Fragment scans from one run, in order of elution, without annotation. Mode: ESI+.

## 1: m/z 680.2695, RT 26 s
over 25%:
323.1054	367.0953	189.0685
5 to 25%:
160.0420	324.1083	384.1208	229.0639	368.0987	191.0799	325.1031	277.0991	349.0854
up to 5%:
295.1108	321.0898	340.1306	305.0951

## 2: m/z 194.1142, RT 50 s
over 25%:
140.0450
5 to 25%:
194.1151	135.0426	112.0480	182.0427	107.0501	149.0691
up to 5%:
123.0673

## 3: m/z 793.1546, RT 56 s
over 25%:
172.1322
5 to 25%:
154.1218	173.1353

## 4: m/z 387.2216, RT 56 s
over 25%:
216.0967
5 to 25%:
154.1205	172.1327	194.1135	137.0950	217.0959	369.2036
up to 5%:
208.1022	120.0814	292.1504

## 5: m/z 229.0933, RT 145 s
over 25%:
183.0910
5 to 25%:
184.0945	229.0939	142.0644	115.0551

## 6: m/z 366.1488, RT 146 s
over 25%:
189.0683	160.0411
5 to 25%:
174.0560	120.0433	323.1056	107.0473	128.0516	84.0794	277.0975	191.0811	114.0355	190.0735	122.0594	133.0275	164.0700	126.0355	157.1047
up to 5%:
259.0834	163.0836	201.0693	146.0599	115.0213	116.0691	121.0642	305.0968	143.0620	182.0785	136.0757

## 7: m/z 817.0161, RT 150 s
over 25%:
419.0037	421.0006
5 to 25%:
422.9993	420.0059	422.0077	221.0167	238.9852	240.9823

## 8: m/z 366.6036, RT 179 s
over 25%:
121.0273
5 to 25%:
189.0676	160.0419	107.0486	349.0854	114.0363	122.0316	134.0575	161.0687	255.0405	162.0538	185.1080
up to 5%:
120.0822	123.0443	201.0659

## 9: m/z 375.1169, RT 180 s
over 25%:
160.0416	189.0675	114.0364	349.0839	122.0594	107.0479	217.0606
5 to 25%:
255.0430	162.0527	243.0416	134.0592	87.0255	331.0741	174.0575	323.1035	163.0859	128.0516	187.0527	191.0787	275.0655	229.0622	311.1038	161.0439	148.0750	180.0636	254.0800	350.0888	235.1423

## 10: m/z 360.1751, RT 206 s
over 25%:
160.0415	189.0675	114.0350	86.0951	360.1773	122.0580
5 to 25%:
162.0517	204.0635	134.0577	177.0608	107.0506	120.0787	217.0438	187.0488	128.0504	161.0450	358.1649	130.0623	136.0710	281.0811	145.0652	190.0511	253.0776	191.0660	204.1014	164.0731	323.1037	255.0388

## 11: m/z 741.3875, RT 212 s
over 25%:
741.3899
5 to 25%:
415.2110	86.0947
up to 5%:
180.1016	641.2496	326.1736	738.3314	416.2224	189.0679	739.2668	413.1360	695.1366	411.0931	669.2405	414.1445	385.0568	251.0676	111.0443	381.1443	367.0533	215.1402	412.1916	70.0657	415.1359	305.1697	116.0684	229.1537	696.1458

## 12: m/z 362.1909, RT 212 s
over 25%:
362.1893	189.0674	206.1181	128.0508	203.0781
5 to 25%:
180.1013	89.0596	156.0794	133.0842	237.0902	120.0813	244.0665	111.0440	180.1357	253.1252	251.0709	243.0751	345.1858	253.0873	243.1115	360.1856	233.0620	258.1151	120.0442	189.0433	220.1758	170.0591	192.1048

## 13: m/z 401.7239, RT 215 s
over 25%:
120.0798	166.0858	86.0970	393.2083	139.0401	400.1651	259.0891	137.0589	285.1267	99.0433	206.1163	331.1702	112.0851	107.0478	399.1514	399.2858	268.0942	274.1276	391.1943	145.0603	375.2002	228.1050	399.2049	283.0507	89.0587	149.0605	192.0618	247.0258

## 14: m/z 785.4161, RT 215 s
over 25%:
785.4156
up to 5%:
783.3249	782.2968	782.3570	229.1523	180.1000	445.1584	301.1557	463.1791	361.1646	381.1432	783.4000	116.0698	443.1372	81.0328	156.0766	318.1183	213.0871	397.2122	139.0359	741.3295

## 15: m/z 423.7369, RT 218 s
over 25%:
180.0998	133.0857	166.0863	375.1968	304.1329	347.1670	87.0413	303.1375	208.1335	422.2114	391.1892	230.1097	305.1563	393.2063	180.1374	89.0590	349.1822	421.1744	95.0480	243.1253	230.1389	331.1713	160.0408	200.1023	236.1256	248.1057	174.0774	189.0509

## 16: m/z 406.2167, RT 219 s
over 25%:
406.2161
5 to 25%:
292.1998	133.0846	89.0589	177.1097	403.7073
up to 5%:
120.0805	359.1477	166.1226	259.1084	261.1012	277.0945	390.1556	178.1197	195.0695	404.1970	168.1015	154.1268	263.1761	183.0839	342.1417	233.0736	265.0697	298.1012	403.2020	205.0938	293.2029	180.1000

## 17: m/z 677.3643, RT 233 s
over 25%:
677.3643
5 to 25%:
674.3569
up to 5%:
674.8568	133.0848	675.3555	481.2620	393.2090	349.1822	89.0591	437.2334	305.1552	177.1110	261.1317	525.2874	569.3195	675.8538	482.2678	87.0424	438.2400	217.1013	394.2102	137.0604	674.2631

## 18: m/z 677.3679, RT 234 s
over 25%:
677.3640
5 to 25%:
674.3564	133.0848	674.8588
up to 5%:
89.0594	675.3582	177.1116	481.2647	393.2097	305.1546	437.2350	349.1839	675.8561	155.0686	261.1308	287.1493	217.1050	525.2917	87.0446	199.0956	331.1728	113.0589	137.0594	175.0960	375.1982	221.1383	173.0764	419.2288

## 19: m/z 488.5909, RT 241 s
over 25%:
474.3557	481.2633	488.5877	437.2368	133.0850	486.9179	349.1808	393.2105	89.0585
5 to 25%:
305.1541	87.0446	486.5871	137.0583	177.1121	217.1021	261.1305	180.1014	120.0779	394.2077	166.1217	482.2668	155.0666	285.1157	189.0432	343.1298	128.0672	91.0470	301.1428

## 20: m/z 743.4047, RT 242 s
over 25%:
743.4033
5 to 25%:
740.3949	133.0849
up to 5%:
740.8997	89.0586	741.4007	393.2078	481.2621	525.2889	437.2365	349.1811	305.1577	569.3115	177.1115	261.1302	741.9003	613.3418	287.1486	87.0419	482.2637	111.0427	394.2144	180.1019	134.0878	217.1029

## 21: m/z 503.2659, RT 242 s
over 25%:
503.2678	481.2597	437.2360	501.2580	133.0862	393.2084	89.0601
5 to 25%:
305.1562	180.1011	188.0709	349.1793	501.5956	482.2642	166.0875	217.1064	438.2431	345.1446	261.1278	159.0889	293.1513	287.1516	137.0233	492.2528	173.0738	233.0695	181.1048	161.0599	177.1126

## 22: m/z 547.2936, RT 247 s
over 25%:
547.2909	545.2855
5 to 25%:
481.2595	545.6166	525.2885	437.2321	133.0850	89.0586	393.2055	349.1852	305.1559	261.1273	166.0868	438.2366	536.2747	177.1110	526.2863	545.3425
up to 5%:
281.0443	233.0685	180.1025	155.0694	523.2642

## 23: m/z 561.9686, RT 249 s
over 25%:
561.9673
5 to 25%:
559.9603	560.2963	481.2592	89.0593	525.2894	133.0851	437.2329	393.2079	305.1558	177.1119	144.0766	349.1784	180.0993	217.1046
up to 5%:
526.2884	137.0589	559.1707	199.0962	183.1019	505.2618	463.2494	86.0949	166.0859	559.3352	173.0768	528.2805

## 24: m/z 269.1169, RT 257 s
over 25%:
175.0741
5 to 25%:
133.0629	251.1060	147.0804	269.1198	176.0775	226.1542	121.0629	132.0594	107.0469	167.1155	225.0886	207.0833

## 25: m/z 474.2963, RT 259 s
over 25%:
180.1009	303.1696
5 to 25%:
124.0749	181.1046	304.1727
up to 5%:
346.1479

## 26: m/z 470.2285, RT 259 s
over 25%:
345.1431	180.1011
5 to 25%:
346.1465	303.1687	124.0753	468.3074
up to 5%:
137.0599

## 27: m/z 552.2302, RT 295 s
over 25%:
413.2358	511.2040	395.2250	493.1939	529.2128	431.2478	414.2437
5 to 25%:
530.2181	512.2068	449.2581	494.1955	396.2280	432.2497	547.2265	513.2057	357.2786	415.2425	393.2101	549.3259	135.1137
up to 5%:
550.3028	93.0702	495.1866	107.0843	475.1794	201.1668

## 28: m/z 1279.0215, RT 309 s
over 25%:
1279.0222
5 to 25%:
1271.0151	1270.5146	1270.0138	1229.9851	1229.4829	155.0705	159.0915	279.1174	1265.0312	1264.5131	1271.5096	806.3123	1256.4869	216.0968	1155.4585	248.1372	1205.4869	1156.4495	1214.5018	1214.9902	1230.9939	388.1488	1265.5115
up to 5%:
219.1488	120.0804	273.1180	1228.9818

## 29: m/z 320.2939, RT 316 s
over 25%:
320.2937	80.0494

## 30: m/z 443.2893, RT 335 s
over 25%:
443.2879
5 to 25%:
149.0964	153.1011
up to 5%:
131.0861	235.1070	165.0924	123.0774	67.0539	157.1037	135.1123	167.9920	285.1788	425.2717	236.1058

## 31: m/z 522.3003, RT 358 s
over 25%:
174.0572	122.0594	189.0686	323.1063	191.0839	128.0520
5 to 25%:
519.3240	520.3303	304.2234	175.0594	295.1119	305.0995	133.1011	277.1010	176.0543	305.2292	263.1593	107.0500	324.1070	123.0613
up to 5%:
147.1192	163.1462	143.0693	189.1614	95.0486	159.1131	187.1424	229.0639

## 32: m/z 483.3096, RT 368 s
over 25%:
483.3072
5 to 25%:
333.2393	149.1297	334.2408
up to 5%:
198.9728	481.2813	191.1068	107.0860	81.0701

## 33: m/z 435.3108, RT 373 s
over 25%:
165.0899
5 to 25%:
147.1146	133.0989	369.1363	166.0951	149.0978	145.0963
up to 5%:
245.1930

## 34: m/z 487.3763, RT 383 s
over 25%:
487.3751
up to 5%:
93.0664

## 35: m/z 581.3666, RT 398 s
over 25%:
581.3668
5 to 25%:
164.9197	578.4062
up to 5%:
579.3939	317.1978	558.0145	579.3457

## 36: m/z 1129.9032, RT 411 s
over 25%:
359.2939	360.2972
5 to 25%:
341.2832
up to 5%:
323.2728

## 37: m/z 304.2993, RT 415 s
over 25%:
304.2996
5 to 25%:
80.0485

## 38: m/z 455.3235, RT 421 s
over 25%:
165.0902	455.3232

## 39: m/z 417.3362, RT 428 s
over 25%:
137.0584	86.0953	337.2029	81.0713	132.0986	355.2155	344.2537
5 to 25%:
121.0663

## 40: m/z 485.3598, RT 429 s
over 25%:
485.3609
5 to 25%:
188.0716	395.2589	483.3253	317.2509	109.1052	121.0995	133.1012	159.0908	482.3275	187.1460	167.0993
up to 5%:
321.2730

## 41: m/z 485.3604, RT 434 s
over 25%:
485.3595
5 to 25%:
154.1230	321.2766
up to 5%:
483.3405	343.2193	107.0853	229.2001	135.0787	470.3326	109.0992	151.1097

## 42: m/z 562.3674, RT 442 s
over 25%:
264.1051
5 to 25%:
281.1310	265.1081	218.0995	559.3967	132.0805	560.4025	164.0520
up to 5%:
266.1021	282.1362

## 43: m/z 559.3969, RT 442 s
over 25%:
264.1047	559.3982	281.1306
5 to 25%:
218.0984	557.3758	265.1070	541.3889	149.1069	132.0787	164.0510	282.1366	91.0535
up to 5%:
173.0494	282.2446	542.3926	72.0799

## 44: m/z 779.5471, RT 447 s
over 25%:
355.2634	357.2779	373.2726	353.2481
5 to 25%:
356.2682	371.2559	337.2523	358.2787	389.2697	309.2565	729.5477	354.2523	711.5362	339.2665	374.2753
up to 5%:
391.2832	372.2607	245.1547

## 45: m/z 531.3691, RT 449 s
over 25%:
531.3651
5 to 25%:
529.3495	281.1691	165.0914	307.1828

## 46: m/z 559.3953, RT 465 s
over 25%:
559.3959	557.3803
5 to 25%:
307.1887	544.4205	557.4570	128.9516	543.3943	556.3952

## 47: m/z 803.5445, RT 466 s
over 25%:
803.5447
up to 5%:
397.2705	353.2621	429.2599	801.4841	357.2814	355.2599	398.2707	447.2731	354.2678	358.2787	432.2857	519.2578	430.2732	133.0974	372.2601

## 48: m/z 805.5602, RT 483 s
over 25%:
805.5601
up to 5%:
431.2790	413.2648	414.2682	397.2714	415.2776

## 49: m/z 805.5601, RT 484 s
over 25%:
805.5601
5 to 25%:
803.5432
up to 5%:
413.2641	431.2826	802.5156

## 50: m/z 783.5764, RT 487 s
over 25%:
355.2637	356.2640
5 to 25%:
357.2775	373.2728	337.2509	371.2569
up to 5%:
245.1531

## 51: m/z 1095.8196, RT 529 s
over 25%:
811.5466	812.5502
5 to 25%:
813.5525	809.5326	810.5344

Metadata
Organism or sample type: Homo sapiens
MS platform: maXis
Preparation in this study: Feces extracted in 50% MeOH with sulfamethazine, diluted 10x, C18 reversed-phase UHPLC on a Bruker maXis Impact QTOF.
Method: C18 RP-UHPLC, Bruker maXis Impact
Material: feces
Extract: 50% methanol
Clinical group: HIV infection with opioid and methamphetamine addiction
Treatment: no buffer
Dataset: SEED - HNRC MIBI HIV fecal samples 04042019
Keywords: CMI, SEED, HIV, fecal, Human
Repository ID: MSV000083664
